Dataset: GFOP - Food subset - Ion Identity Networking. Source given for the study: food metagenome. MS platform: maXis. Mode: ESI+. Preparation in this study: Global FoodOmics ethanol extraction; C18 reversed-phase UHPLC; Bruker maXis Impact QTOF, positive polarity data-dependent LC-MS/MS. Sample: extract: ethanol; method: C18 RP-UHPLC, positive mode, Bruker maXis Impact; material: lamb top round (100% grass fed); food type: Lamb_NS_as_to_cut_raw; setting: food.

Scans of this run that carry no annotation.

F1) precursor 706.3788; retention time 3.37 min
strong (>30%): 706.377 609.327 591.313
medium (5-30%): 610.325 494.262 492.248 466.267 395.194 298.141 126.053

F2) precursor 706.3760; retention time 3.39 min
strong (>30%): 706.377 609.327
medium (5-30%): 610.331 592.315 591.313 494.258 397.204 395.190 298.138 195.111

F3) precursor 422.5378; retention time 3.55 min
strong (>30%): 297.488 149.012 131.000
medium (5-30%): 376.514 169.135

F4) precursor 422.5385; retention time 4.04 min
strong (>30%): 149.011 131.000
medium (5-30%): 167.020 98.973

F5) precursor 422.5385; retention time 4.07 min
strong (>30%): 149.013 131.001
medium (5-30%): 233.031 167.024 98.974

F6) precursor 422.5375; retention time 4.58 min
strong (>30%): 376.512 307.489 167.021 149.013 131.001
medium (5-30%): 328.498 327.504 317.491 276.479

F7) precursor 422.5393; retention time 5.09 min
strong (>30%): 167.020 149.009 131.001
medium (5-30%): 233.033 135.003

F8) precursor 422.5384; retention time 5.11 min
strong (>30%): 149.012 131.001
medium (5-30%): 327.497 317.496 308.485 307.491 288.481 98.976

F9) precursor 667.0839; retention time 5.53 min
strong (>30%): 622.026
medium (5-30%): 623.028 146.093 133.088
weak (<5%): 621.930

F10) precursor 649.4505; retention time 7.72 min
strong (>30%): 649.450
medium (5-30%): 337.103 184.072

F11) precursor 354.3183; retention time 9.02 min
strong (>30%): 264.269 184.072
medium (5-30%): 265.268 185.077 124.998 86.096

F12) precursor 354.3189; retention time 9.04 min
strong (>30%): 264.268 184.072
medium (5-30%): 265.270 185.074 125.000 86.096
weak (<5%): 256.262

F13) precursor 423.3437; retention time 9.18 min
strong (>30%): 423.342
medium (5-30%): 184.072
weak (<5%): 294.161

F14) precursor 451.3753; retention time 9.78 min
strong (>30%): 451.375

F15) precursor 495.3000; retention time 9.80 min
strong (>30%): 495.300 494.566
medium (5-30%): 495.570
weak (<5%): 494.456

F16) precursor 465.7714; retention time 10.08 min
strong (>30%): 219.027 184.073 163.015 124.999

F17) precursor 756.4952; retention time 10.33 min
strong (>30%): 184.072
medium (5-30%): 756.492 754.538 146.979
weak (<5%): 185.075

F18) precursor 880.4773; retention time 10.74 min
strong (>30%): 880.477 305.980
medium (5-30%): 307.977 306.981 303.986

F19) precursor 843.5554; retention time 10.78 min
strong (>30%): 843.557
medium (5-30%): 780.552 184.071
weak (<5%): 820.553 765.493 721.469 707.455 533.327 475.282 417.241

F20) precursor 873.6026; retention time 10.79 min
strong (>30%): 873.601
medium (5-30%): 575.495 303.984 283.998 184.073
weak (<5%): 812.515 505.337 447.296 322.021 267.999

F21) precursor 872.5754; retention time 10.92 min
strong (>30%): 872.575
medium (5-30%): 649.420 533.332 184.073
weak (<5%): 870.102 765.492 707.471 475.288 417.247 200.118

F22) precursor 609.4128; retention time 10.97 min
strong (>30%): 609.411
medium (5-30%): 282.280 264.267

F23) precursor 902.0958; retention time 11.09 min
strong (>30%): 902.101
medium (5-30%): 765.496 649.414 533.333 475.289
weak (<5%): 899.119 882.587 707.459 591.373 417.229

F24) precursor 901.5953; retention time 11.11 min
strong (>30%): 901.600
weak (<5%): 899.622 707.464 649.416 591.364 475.283 417.249 305.984 200.120 87.044

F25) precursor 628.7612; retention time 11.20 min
strong (>30%): 628.762
medium (5-30%): 438.292 380.242
weak (<5%): 505.326 438.781 389.249 117.089

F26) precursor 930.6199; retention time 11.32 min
strong (>30%): 930.618
medium (5-30%): 759.569 184.071
weak (<5%): 781.558 707.461 649.413 591.363 533.334 417.243 229.142

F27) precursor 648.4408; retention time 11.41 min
strong (>30%): 648.440
medium (5-30%): 645.548 447.290 337.105
weak (<5%): 342.218

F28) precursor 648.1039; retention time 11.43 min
strong (>30%): 648.104
medium (5-30%): 337.108
weak (<5%): 632.422 621.415 447.298 438.277

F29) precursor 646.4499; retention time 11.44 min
strong (>30%): 591.371 505.330 429.284 337.105 313.201

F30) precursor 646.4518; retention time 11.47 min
strong (>30%): 632.415 632.089 533.334 505.337 467.313 438.283 337.106 313.201 157.124 135.003

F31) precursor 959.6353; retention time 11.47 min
strong (>30%): 959.642
medium (5-30%): 957.666 789.565 788.556 729.482 707.453 649.417 591.366
weak (<5%): 790.552 533.323

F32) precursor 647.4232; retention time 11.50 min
strong (>30%): 647.422
medium (5-30%): 645.534 475.284 337.109
weak (<5%): 633.097 621.427 510.829 452.287 447.294 438.287

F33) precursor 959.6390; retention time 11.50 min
strong (>30%): 959.642
medium (5-30%): 789.563 788.556 729.487 707.453
weak (<5%): 957.160 790.543 730.480 591.365 475.294

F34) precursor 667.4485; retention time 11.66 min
strong (>30%): 667.444
medium (5-30%): 475.286
weak (<5%): 651.777 591.368 533.352 447.291 417.250 409.269 359.204 87.043

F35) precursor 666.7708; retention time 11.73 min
strong (>30%): 666.768
medium (5-30%): 652.106 651.767 651.432 533.341 481.305 452.286
weak (<5%): 467.310 394.249 87.044

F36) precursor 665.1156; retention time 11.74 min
strong (>30%): 652.427 651.767 621.417 539.345 510.320 505.335 475.289 409.263 394.745 380.254

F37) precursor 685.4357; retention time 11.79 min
strong (>30%): 685.436
weak (<5%): 609.399

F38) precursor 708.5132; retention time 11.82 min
strong (>30%): 664.457 663.452 608.398 607.392 551.329 495.265
medium (5-30%): 609.396 552.336 496.270 439.200

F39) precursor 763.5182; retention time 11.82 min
strong (>30%): 184.072 101.070
medium (5-30%): 185.076

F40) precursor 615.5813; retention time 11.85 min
strong (>30%): 615.580
weak (<5%): 135.003

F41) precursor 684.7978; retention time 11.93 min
strong (>30%): 671.445 671.112 591.380 534.336 510.323 481.307 475.279 423.259 417.243 394.247

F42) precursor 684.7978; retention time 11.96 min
strong (>30%): 671.124 670.771 649.427 568.362 533.332 467.303 452.282 423.271 417.243 157.102

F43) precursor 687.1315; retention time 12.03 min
strong (>30%): 687.136
medium (5-30%): 685.433 135.002
weak (<5%): 621.405 505.334 447.295 438.291

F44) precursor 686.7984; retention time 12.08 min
strong (>30%): 686.799
medium (5-30%): 670.776 423.266
weak (<5%): 683.955 616.503 159.931

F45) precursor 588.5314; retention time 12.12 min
strong (>30%): 588.532
medium (5-30%): 587.550
weak (<5%): 588.439

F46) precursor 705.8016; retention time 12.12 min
strong (>30%): 705.797
medium (5-30%): 690.466 690.132 591.369 510.324
weak (<5%): 481.306 475.283 417.244 184.068

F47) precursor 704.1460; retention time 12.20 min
strong (>30%): 691.140 690.794 690.459 690.125 591.381 533.333 481.305 475.288 423.253 417.240

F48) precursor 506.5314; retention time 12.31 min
strong (>30%): 506.529
medium (5-30%): 254.249 135.004
weak (<5%): 503.313 503.273 132.983

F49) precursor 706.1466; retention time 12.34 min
strong (>30%): 706.146
medium (5-30%): 467.301

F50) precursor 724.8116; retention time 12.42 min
strong (>30%): 724.812
medium (5-30%): 710.134 709.814 706.148 686.439 685.442 481.305 452.284 394.238 134.998

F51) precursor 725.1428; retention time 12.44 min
strong (>30%): 725.146
medium (5-30%): 709.807 685.435 533.336 452.298
weak (<5%): 710.131 709.468 481.310 423.264 287.179
